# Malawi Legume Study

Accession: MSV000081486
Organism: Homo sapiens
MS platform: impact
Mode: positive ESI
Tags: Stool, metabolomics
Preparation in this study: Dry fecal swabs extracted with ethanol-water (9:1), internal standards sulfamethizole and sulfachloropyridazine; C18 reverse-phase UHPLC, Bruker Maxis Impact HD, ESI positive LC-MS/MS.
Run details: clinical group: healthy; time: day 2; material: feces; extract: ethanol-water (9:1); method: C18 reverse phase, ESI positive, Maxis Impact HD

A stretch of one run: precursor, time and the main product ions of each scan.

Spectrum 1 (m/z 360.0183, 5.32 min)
81.074 5
85.029 11
95.086 5
179.067 5
197.197 5
218.149 4
224.921 4
225.144 5
227.027 6
247.050 5
307.023 4
312.032 4
338.013 4
358.251 6
358.296 100

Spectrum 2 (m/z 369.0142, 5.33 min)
85.029 31
103.073 10
163.114 9
195.030 11
196.948 9
197.017 10
235.120 11
246.970 10
268.268 18
289.950 11
298.000 12
317.996 9
320.984 10
329.142 9
329.190 10
330.779 11
339.219 9
340.176 12
340.980 10
346.227 12
349.014 14
351.152 9
355.206 11
356.165 16
356.213 100
357.222 15
357.993 9
360.012 9

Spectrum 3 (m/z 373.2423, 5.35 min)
152.117 7
172.951 5
241.091 5
247.932 7
251.160 10
259.169 6
264.272 4
268.114 4
268.262 12
282.277 5
297.991 9
314.181 6
319.001 5
324.317 4
329.954 7
336.339 5
339.003 10
348.004 5
349.007 8
356.216 52
357.163 4
357.217 25
358.010 8
358.229 10
371.301 6
371.331 6
373.245 100

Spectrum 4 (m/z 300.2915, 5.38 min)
77.069 5
83.084 6
88.073 5
93.072 9
94.071 5
95.084 7
99.092 6
121.057 5
121.089 8
133.067 10
169.994 7
210.044 7
217.040 8
221.211 7
246.990 5
249.084 5
252.270 21
252.942 4
256.267 8
264.269 9
278.954 10
279.929 5
282.279 100
283.266 10
284.293 7
291.181 6
298.094 5
300.288 6

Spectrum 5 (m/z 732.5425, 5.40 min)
118.094 22
175.133 27
176.953 25
184.088 19
203.132 25
213.004 22
216.105 19
280.170 21
294.933 19
302.931 18
351.977 22
378.113 20
392.812 19
407.307 36
413.300 29
437.023 30
443.701 20
459.148 19
477.001 22
514.881 22
523.325 22
546.182 19
602.894 31
607.007 19
625.743 24
650.027 25
704.180 19
732.543 100

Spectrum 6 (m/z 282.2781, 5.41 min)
84.091 6
93.069 9
122.024 7
127.113 7
136.125 5
138.128 11
155.110 5
162.113 5
174.918 6
182.159 7
210.109 10
228.027 7
241.986 6
246.988 6
247.171 7
250.952 6
252.267 9
253.271 5
256.008 7
261.130 10
264.259 5
265.215 10
265.243 6
265.267 6
270.946 5
282.281 100

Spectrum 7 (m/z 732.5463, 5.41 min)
117.088 30
129.016 35
161.002 34
184.037 52
184.074 53
189.001 30
200.895 31
206.017 30
230.910 28
247.054 30
251.194 29
254.924 35
291.222 34
296.024 28
346.204 41
411.096 29
426.929 34
534.961 35
539.881 28
567.655 33
582.842 40
602.036 29
622.046 35
644.015 34
664.635 41
709.543 30
719.032 31
732.547 100

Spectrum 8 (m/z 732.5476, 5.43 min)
116.999 30
184.045 21
184.075 28
248.129 20
255.108 18
269.813 20
282.285 19
286.131 19
290.149 27
298.914 21
301.149 20
370.126 20
399.322 22
427.087 19
441.035 23
441.123 19
512.694 28
532.119 24
613.444 22
622.873 24
639.626 27
644.048 19
649.105 26
664.004 26
714.000 20
715.522 37
717.505 25
732.547 100

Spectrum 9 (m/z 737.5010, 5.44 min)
117.090 2
215.141 1
268.000 1
268.922 1
269.052 1
292.955 1
305.127 1
333.133 1
339.891 2
355.071 1
356.944 1
357.104 1
400.009 1
450.676 2
492.226 1
505.174 1
512.237 2
522.807 1
563.381 1
594.628 2
615.133 2
621.969 1
680.241 1
685.929 1
693.941 1
734.178 1
735.551 1
737.501 100

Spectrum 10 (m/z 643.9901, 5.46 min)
164.910 42
167.024 42
173.019 44
175.025 51
199.094 51
236.146 39
246.918 40
278.867 49
319.742 65
337.157 51
347.212 39
377.080 51
386.267 56
395.993 60
414.953 68
436.018 46
478.959 46
485.914 46
537.579 61
577.001 39
580.217 42
585.497 42
602.025 58
608.205 42
622.014 100
623.114 46
639.095 56
641.004 90

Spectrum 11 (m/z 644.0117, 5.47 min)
104.112 11
133.084 7
146.096 9
164.116 15
168.069 7
191.077 6
249.110 7
282.282 7
309.962 5
314.049 5
337.973 10
341.079 6
410.972 9
415.183 7
427.209 7
511.545 6
522.410 6
533.483 8
543.489 8
563.916 7
578.676 6
594.894 7
602.010 19
604.006 7
636.362 12
640.647 11
641.018 5
644.007 100

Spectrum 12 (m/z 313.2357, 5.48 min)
95.014 5
105.035 4
117.074 4
149.060 88
156.073 5
160.009 6
183.032 5
195.140 5
197.127 9
199.064 6
204.937 5
215.085 4
223.061 6
223.959 6
242.060 4
243.125 4
245.934 4
266.986 4
268.973 6
279.059 4
279.162 5
293.217 4
295.230 4
313.234 100

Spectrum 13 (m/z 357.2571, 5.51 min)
82.945 3
85.027 5
109.103 4
115.058 4
130.051 4
145.961 3
150.142 7
195.107 4
238.021 3
249.056 3
251.984 5
255.053 3
263.013 4
277.100 3
292.028 3
301.885 6
307.312 3
314.279 3
319.199 3
323.120 3
323.158 3
333.001 4
339.056 5
341.243 4
355.284 7
357.260 100

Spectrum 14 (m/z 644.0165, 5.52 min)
126.972 6
142.946 5
163.012 5
182.022 6
195.969 7
197.136 8
247.183 8
258.114 8
335.067 6
351.960 7
387.075 9
415.098 7
415.884 5
428.109 6
437.873 7
455.985 5
520.148 5
543.249 6
546.316 8
552.983 6
566.072 5
576.934 7
602.023 7
604.405 8
641.013 23
641.484 5
642.360 10
644.013 100

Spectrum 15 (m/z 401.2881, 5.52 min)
133.058 10
133.975 9
151.979 5
158.040 10
167.030 5
169.016 5
177.023 6
181.124 5
227.926 8
261.148 7
262.970 5
270.976 5
302.140 6
313.208 6
333.944 6
339.234 6
356.654 7
356.999 7
362.009 8
366.998 10
369.010 6
377.005 7
378.008 9
380.035 7
386.002 8
387.000 6
399.304 13
401.289 100

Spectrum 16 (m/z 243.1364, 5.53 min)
84.896 6
137.094 9
141.062 4
149.061 7
191.023 9
194.036 5
200.020 6
215.083 7
219.060 7
225.186 6
230.077 10
243.137 100

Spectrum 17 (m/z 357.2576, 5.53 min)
81.069 4
85.028 5
107.087 3
121.010 3
123.116 3
165.129 4
165.985 3
177.124 2
182.039 3
195.137 3
202.167 3
230.141 3
243.132 2
246.919 3
261.069 4
290.820 3
295.306 4
299.220 3
304.026 3
317.317 4
319.707 3
337.951 6
339.219 3
339.306 3
354.806 3
355.208 3
355.254 3
357.260 100

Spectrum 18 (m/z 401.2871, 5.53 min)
84.012 4
115.049 5
127.054 4
140.997 3
147.951 3
181.106 5
192.955 4
202.174 4
206.928 4
219.029 7
231.047 6
233.891 6
249.935 5
269.943 4
291.040 3
299.316 5
311.000 3
312.121 6
349.976 4
358.982 5
371.978 4
376.983 5
378.001 7
380.149 4
382.003 4
383.302 4
399.309 9
401.285 100

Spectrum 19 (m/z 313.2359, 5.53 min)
95.012 5
96.086 5
105.036 14
136.005 5
148.090 5
149.058 30
156.033 7
165.135 4
168.040 4
181.995 7
192.976 5
198.979 6
199.106 5
210.971 6
221.909 4
245.097 4
254.136 6
255.160 4
260.214 6
269.947 5
280.228 7
286.180 5
293.213 12
309.198 5
313.233 100

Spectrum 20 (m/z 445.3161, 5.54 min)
85.031 8
129.121 7
146.098 7
162.116 4
208.154 5
215.101 7
238.026 7
254.852 7
264.933 6
285.232 8
306.275 5
327.223 5
331.021 6
341.027 8
342.903 9
344.807 7
359.249 6
368.225 6
377.746 11
388.680 6
395.021 7
399.139 7
428.322 6
428.354 10
438.081 8
441.174 6
443.327 5
445.312 100

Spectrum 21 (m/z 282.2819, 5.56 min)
81.071 4
107.086 4
113.100 5
133.057 5
167.141 3
180.176 4
189.170 3
190.970 5
193.126 5
199.005 3
201.120 4
203.931 4
206.852 4
215.023 4
216.100 5
220.141 4
221.160 5
221.225 4
231.143 4
252.268 5
253.026 4
256.256 5
264.140 5
264.272 5
265.250 11
266.290 3
278.200 5
282.279 100

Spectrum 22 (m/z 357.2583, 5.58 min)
83.087 7
85.028 7
95.083 5
107.015 6
109.099 6
117.000 8
132.988 6
166.084 4
170.924 5
214.747 5
247.939 4
275.154 10
295.001 5
295.119 6
303.083 7
310.130 8
313.209 6
320.285 6
336.889 5
338.306 5
339.227 7
339.309 5
340.264 5
341.237 5
343.092 6
347.976 5
355.280 7
357.262 100

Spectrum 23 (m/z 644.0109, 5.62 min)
136.923 7
153.111 6
154.935 8
172.941 6
213.968 6
236.144 6
262.929 5
268.149 6
306.084 5
319.248 5
341.146 6
342.034 5
452.195 5
456.955 5
501.306 6
530.068 5
539.284 19
541.260 7
543.562 9
547.452 5
557.287 25
563.502 6
582.865 7
593.305 9
602.020 5
605.014 5
641.005 9
644.010 100

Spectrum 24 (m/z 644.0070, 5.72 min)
123.055 5
154.933 7
177.113 3
213.969 4
214.979 3
280.138 4
317.057 5
339.297 3
356.041 5
521.260 6
537.593 4
539.262 5
539.294 6
540.208 4
540.295 4
557.277 15
558.292 4
593.300 7
598.307 14
598.710 3
613.576 4
622.025 3
640.343 4
640.981 7
641.391 5
641.633 5
642.355 5
644.009 100

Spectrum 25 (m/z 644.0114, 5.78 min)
81.030 4
136.924 7
163.059 4
172.945 5
177.112 4
214.974 5
231.988 4
236.986 5
321.142 4
338.158 5
414.881 4
437.687 5
471.347 4
521.261 7
531.048 5
539.278 13
540.163 4
540.283 15
557.278 23
567.894 5
575.295 6
585.604 5
593.307 5
598.311 8
599.448 4
616.298 7
641.005 7
644.013 100

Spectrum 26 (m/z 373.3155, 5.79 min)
85.027 100
86.031 7
137.008 10
144.103 13
145.075 11
157.099 8
177.094 8
205.137 8
229.924 8
247.929 16
265.948 8
271.967 8
279.238 9
283.238 8
288.983 8
296.946 7
297.994 8
304.950 9
317.967 10
337.003 9
349.002 16
349.733 8
349.979 8
358.010 7
362.439 11
371.274 15
371.307 9
373.314 52

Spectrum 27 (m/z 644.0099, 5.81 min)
136.922 12
172.947 6
190.947 5
213.968 10
266.174 9
274.064 5
279.154 5
293.046 5
299.262 5
317.061 5
325.137 7
339.285 8
490.128 6
507.525 6
508.244 6
539.272 25
540.279 9
557.280 17
558.245 5
558.289 8
580.273 5
584.011 5
599.310 5
602.017 7
616.316 6
641.020 10
641.491 6
644.010 100

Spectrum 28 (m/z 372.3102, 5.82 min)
85.030 56
183.965 5
201.168 7
211.208 10
247.246 5
247.929 6
254.923 6
259.212 5
279.233 5
298.997 6
313.235 9
321.932 4
339.008 9
339.266 4
348.002 4
349.238 6
350.002 7
352.327 6
353.954 5
358.014 6
370.299 5
370.339 6
372.313 100

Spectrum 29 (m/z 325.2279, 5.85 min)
154.040 8
176.106 41
177.111 6
181.096 8
191.096 7
224.090 5
235.000 5
252.975 5
253.130 11
273.226 4
277.096 4
281.164 77
282.170 27
282.910 5
288.053 5
288.294 5
296.155 5
296.189 17
297.087 4
297.185 4
309.294 4
316.736 5
323.149 7
323.291 4
325.230 100

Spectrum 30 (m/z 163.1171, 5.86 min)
120.044 17
120.080 13
121.036 7
121.088 7
127.070 11
133.046 7
133.084 7
134.096 8
141.086 40
143.037 8
148.075 19
149.101 23
149.121 33
150.126 12
153.072 7
163.117 100

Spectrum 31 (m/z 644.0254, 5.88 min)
104.115 60
119.082 37
122.061 49
124.088 40
154.927 60
213.121 37
222.832 35
225.109 37
234.135 40
235.016 38
251.040 40
265.164 43
267.003 48
280.968 49
281.043 37
299.049 66
317.052 35
325.256 35
391.104 35
517.167 37
539.272 60
557.283 100
588.635 40
598.323 66
602.022 42
605.020 51
616.316 54
641.009 77

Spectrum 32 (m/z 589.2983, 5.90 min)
122.062 14
136.921 6
155.038 7
178.089 10
180.102 61
183.108 6
211.087 7
214.146 6
254.126 10
271.145 15
297.123 19
299.139 87
300.146 17
301.119 9
301.156 100
302.159 15
303.171 30
464.216 14
465.228 6
466.237 15
467.237 9
496.196 6
505.693 7
536.513 7
558.020 6
586.280 8
587.292 12
589.302 16

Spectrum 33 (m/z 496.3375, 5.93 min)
125.001 6
184.073 100
185.077 14
314.276 5
496.339 37

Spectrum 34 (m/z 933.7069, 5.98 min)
261.101 8
319.192 8
337.205 47
338.209 10
343.225 4
355.216 100
356.221 14
373.224 11
635.458 84
636.459 34
637.464 10

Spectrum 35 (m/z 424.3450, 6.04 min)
82.941 3
83.084 3
85.027 14
133.105 4
144.099 4
151.015 4
151.147 4
165.922 3
168.035 3
179.136 3
215.023 3
218.046 5
218.077 3
228.972 4
252.276 3
254.021 4
285.105 5
289.743 3
300.166 3
311.115 4
337.120 3
349.227 3
355.213 14
357.841 4
391.016 3
403.028 4
422.338 4
424.342 100

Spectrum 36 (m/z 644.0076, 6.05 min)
104.107 7
120.075 5
155.010 9
165.061 9
173.020 13
207.011 6
225.023 10
248.792 10
263.030 7
277.093 8
277.986 5
281.042 12
290.931 5
291.205 9
317.060 32
331.164 8
361.183 5
460.191 5
461.158 7
500.065 7
507.195 5
531.301 8
597.111 8
601.399 6
602.030 7
614.162 8
622.026 9
644.010 100

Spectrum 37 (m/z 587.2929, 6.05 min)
77.013 4
168.006 4
180.102 14
181.106 4
239.114 7
240.057 5
267.113 5
271.145 6
274.965 4
285.126 5
289.149 4
297.115 5
299.137 64
300.144 15
301.155 100
301.205 4
302.158 17
303.163 8
343.172 6
375.078 4
464.216 9
465.224 6
466.238 19
558.025 21

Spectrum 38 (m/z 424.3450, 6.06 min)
85.027 8
85.084 4
97.102 6
115.069 7
147.000 6
174.021 4
182.992 4
227.987 5
270.279 5
305.202 4
305.302 4
319.186 5
322.009 6
355.339 6
368.218 5
373.212 5
381.185 4
383.030 7
393.967 5
394.988 4
403.019 5
406.239 4
412.010 5
414.954 5
419.169 4
422.323 10
422.379 4
424.343 100

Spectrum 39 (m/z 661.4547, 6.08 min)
136.925 8
168.112 7
229.161 5
243.009 5
281.135 6
299.996 5
309.189 5
338.164 5
339.166 5
349.167 9
371.168 7
402.229 6
420.052 6
422.258 6
454.913 10
458.673 5
471.002 5
503.185 6
519.029 9
522.512 7
523.517 10
534.265 7
558.262 7
560.266 7
578.666 6
601.114 5
622.047 7
661.452 100

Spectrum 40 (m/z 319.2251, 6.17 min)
81.073 3
85.094 4
133.104 4
140.073 3
157.965 4
168.111 4
177.021 4
184.070 4
189.083 4
232.041 4
233.087 5
237.025 4
238.117 3
248.120 4
276.137 4
277.159 4
277.311 5
282.007 3
283.260 4
294.119 3
294.303 3
295.072 5
305.148 3
308.670 3
317.171 3
319.226 100

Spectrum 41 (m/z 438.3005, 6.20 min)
85.031 5
142.024 5
155.000 7
156.078 8
179.066 7
193.106 5
213.118 6
230.941 6
242.079 7
266.281 29
284.285 18
295.227 8
298.176 7
307.127 7
313.270 8
318.668 8
353.190 13
354.711 9
359.119 7
375.186 6
387.159 10
392.797 5
402.241 6
420.289 14
434.143 7
436.336 5
438.299 100

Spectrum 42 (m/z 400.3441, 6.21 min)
85.028 18
115.970 2
135.118 3
151.979 2
239.233 2
241.040 2
266.910 2
316.979 2
317.958 2
335.745 2
337.295 2
339.254 2
340.232 2
341.216 2
341.270 3
342.267 3
351.112 2
356.994 2
358.003 3
358.994 2
365.082 2
378.014 2
378.123 2
382.330 3
383.330 2
388.003 2
398.333 7
400.345 100

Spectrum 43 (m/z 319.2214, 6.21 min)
198.953 4
207.006 4
267.289 6
276.162 5
281.690 4
286.167 6
290.889 5
299.266 6
300.138 6
317.014 4
319.226 100

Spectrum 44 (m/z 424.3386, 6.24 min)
80.949 4
85.027 26
85.062 6
89.057 5
124.124 4
125.094 4
150.037 6
151.116 8
171.067 8
194.096 7
228.988 4
245.217 4
285.243 4
296.128 4
316.021 5
324.901 5
327.184 4
333.390 4
346.165 4
363.251 5
379.983 5
381.843 6
385.205 4
398.009 4
401.310 4
405.479 4
420.171 4
424.339 100

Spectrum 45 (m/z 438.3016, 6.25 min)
98.982 10
109.096 4
134.999 4
155.012 7
177.089 4
178.017 5
209.071 4
221.234 6
266.284 23
267.284 10
284.296 22
285.297 8
292.041 4
298.275 4
303.185 6
368.878 5
377.056 5
379.659 8
379.811 5
396.937 4
406.976 5
410.139 5
415.201 4
420.073 5
420.284 14
422.261 10
436.157 6
438.297 100

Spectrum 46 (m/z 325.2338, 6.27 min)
95.016 12
102.053 5
103.038 5
111.077 6
113.059 5
131.055 6
177.137 9
228.984 4
265.032 5
265.214 8
269.280 5
276.008 6
283.252 4
283.897 5
284.198 10
293.217 6
299.861 5
303.114 5
306.279 7
310.308 5
311.306 6
323.251 4
325.238 100

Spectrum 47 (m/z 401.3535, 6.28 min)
85.027 100
115.050 10
133.969 11
134.970 15
174.985 12
202.049 10
239.238 26
241.240 10
243.928 11
247.928 10
253.137 13
274.928 10
285.238 15
297.297 11
303.199 18
316.982 12
329.154 10
341.270 46
366.995 13
368.001 10
369.017 13
371.805 10
378.002 10
385.786 11
388.043 11
399.149 13
399.305 25
399.354 15

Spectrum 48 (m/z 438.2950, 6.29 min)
84.082 6
85.029 6
97.106 8
109.026 5
112.115 4
136.926 5
147.116 5
155.006 6
158.105 4
187.147 4
217.123 4
225.099 5
266.284 40
267.295 10
275.067 5
284.303 20
291.074 4
299.258 4
304.190 5
339.227 5
356.186 5
364.254 16
384.848 5
385.254 6
405.752 6
419.262 5
420.279 7
438.298 100

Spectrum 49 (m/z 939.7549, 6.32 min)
321.211 9
339.221 43
340.222 7
345.238 18
357.232 50
358.235 11
375.242 23
376.245 5
639.487 100
640.492 41
641.494 9

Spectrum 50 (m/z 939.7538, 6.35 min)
321.216 6
323.226 4
323.260 5
339.220 56
340.219 9
345.237 7
357.232 64
358.237 13
375.242 33
376.240 6
639.487 100
640.434 4
640.492 40
641.493 9

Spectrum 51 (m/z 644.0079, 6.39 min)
77.006 5
92.052 6
98.985 7
168.048 4
173.020 6
201.080 4
220.046 6
220.125 5
221.981 7
225.005 5
247.020 5
291.006 5
292.123 7
313.930 7
317.053 12
341.309 7
377.005 7
422.920 4
459.234 6
519.006 8
523.227 5
582.416 5
583.254 5
615.006 4
640.495 4
641.006 5
642.279 5
644.005 100
